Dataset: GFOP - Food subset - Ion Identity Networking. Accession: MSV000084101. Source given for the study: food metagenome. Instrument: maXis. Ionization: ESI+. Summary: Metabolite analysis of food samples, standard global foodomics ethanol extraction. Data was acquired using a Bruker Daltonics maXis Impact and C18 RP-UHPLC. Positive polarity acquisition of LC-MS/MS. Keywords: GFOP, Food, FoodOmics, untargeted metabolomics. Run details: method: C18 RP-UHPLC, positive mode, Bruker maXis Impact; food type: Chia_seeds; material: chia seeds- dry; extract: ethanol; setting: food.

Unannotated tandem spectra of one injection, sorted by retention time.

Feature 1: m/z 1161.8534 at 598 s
No.	MZ	relative abundance
1	146.982	7
2	184.073	100
3	185.077	5
4	597.488	10
5	721.483	12
6	722.487	5
7	747.497	5
8	758.571	39
9	759.574	15
10	760.575	4
11	780.551	55
12	781.557	24
13	782.560	8
14	784.586	18
15	785.586	9
16	806.568	24
17	807.574	11
18	808.573	4

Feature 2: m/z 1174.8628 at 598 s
No.	MZ	relative abundance
1	146.980	10
2	184.073	100
3	185.076	8
4	623.500	6
5	721.478	9
6	722.482	5
7	747.492	13
8	748.500	6
9	758.572	18
10	759.576	9
11	780.552	40
12	781.553	18
13	784.585	33
14	785.591	15
15	786.598	5
16	806.568	47
17	807.572	19
18	808.573	9

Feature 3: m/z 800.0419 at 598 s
No.	MZ	relative abundance
1	146.981	17
2	184.073	100
3	185.077	6
4	196.073	24
5	478.330	24
6	479.325	5
7	502.330	57
8	503.334	19
9	504.345	33
10	505.344	6
11	520.229	6
12	575.503	9
13	576.513	5
14	601.520	18
15	602.524	8
16	623.504	19
17	657.581	6
18	747.487	12

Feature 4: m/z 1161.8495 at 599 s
No.	MZ	relative abundance
1	146.980	11
2	184.073	100
3	185.076	8
4	597.487	6
5	721.479	13
6	722.482	6
7	747.496	6
8	758.571	36
9	759.575	14
10	760.576	4
11	780.552	46
12	781.559	21
13	782.556	7
14	784.586	16
15	785.592	7
16	786.585	3
17	806.570	24
18	807.573	8

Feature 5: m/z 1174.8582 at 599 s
No.	MZ	relative abundance
1	146.981	10
2	184.073	100
3	185.075	6
4	597.483	4
5	623.504	8
6	721.480	9
7	747.493	12
8	748.497	6
9	758.570	21
10	759.575	7
11	780.553	29
12	781.556	14
13	784.586	33
14	785.588	14
15	786.597	6
16	806.569	46
17	807.570	21
18	808.579	10

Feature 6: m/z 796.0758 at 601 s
No.	MZ	relative abundance
1	146.981	23
2	184.073	100
3	185.071	8
4	196.073	41
5	478.328	7
6	502.331	24
7	503.334	6
8	504.347	11
9	575.503	8
10	601.518	9
11	602.524	5
12	623.503	11
13	624.506	6
14	657.582	4
15	747.497	11
16	748.495	7
17	784.584	12
18	785.590	5

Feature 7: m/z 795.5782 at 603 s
No.	MZ	relative abundance
1	146.981	18
2	184.074	100
3	185.074	4
4	196.073	33
5	221.066	6
6	478.331	7
7	502.328	16
8	503.332	4
9	504.342	9
10	601.522	7
11	602.524	5
12	623.498	8
13	624.497	4
14	747.497	10
15	748.503	6
16	780.542	4
17	784.585	9
18	785.587	7

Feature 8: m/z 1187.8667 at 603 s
No.	MZ	relative abundance
1	146.981	8
2	184.073	100
3	185.076	6
4	502.329	3
5	601.518	4
6	623.501	11
7	624.503	5
8	747.495	17
9	748.495	7
10	749.491	3
11	780.550	6
12	784.584	48
13	785.589	25
14	786.593	5
15	806.570	73
16	807.571	37
17	808.574	9
18	809.589	3

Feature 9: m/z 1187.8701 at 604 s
No.	MZ	relative abundance
1	146.982	9
2	184.073	100
3	185.076	5
4	198.088	3
5	601.521	3
6	623.500	8
7	624.503	3
8	747.493	19
9	748.497	7
10	749.506	3
11	780.548	7
12	784.586	51
13	785.588	23
14	786.601	6
15	806.567	77
16	807.570	34
17	808.577	11
18	809.581	3

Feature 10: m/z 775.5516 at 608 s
No.	MZ	relative abundance
1	86.095	12
2	117.089	14
3	146.981	93
4	175.136	10
5	184.073	61
6	196.072	13
7	233.173	12
8	389.252	16
9	447.293	13
10	505.333	14
11	575.504	45
12	597.486	91
13	598.491	14
14	603.536	11
15	631.572	17
16	632.573	14
17	633.581	11
18	721.479	100

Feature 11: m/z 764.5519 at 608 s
No.	MZ	relative abundance
1	125.000	3
2	184.073	100
3	185.076	30
4	186.078	18
5	760.575	3
6	761.581	11
7	762.590	3

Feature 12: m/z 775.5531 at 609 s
No.	MZ	relative abundance
1	86.099	13
2	115.077	10
3	146.981	100
4	175.135	9
5	184.074	50
6	196.073	19
7	389.253	10
8	447.295	14
9	505.336	11
10	575.502	56
11	597.487	77
12	598.495	8
13	603.538	12
14	621.421	8
15	631.570	23
16	632.571	13
17	633.582	18
18	721.478	67
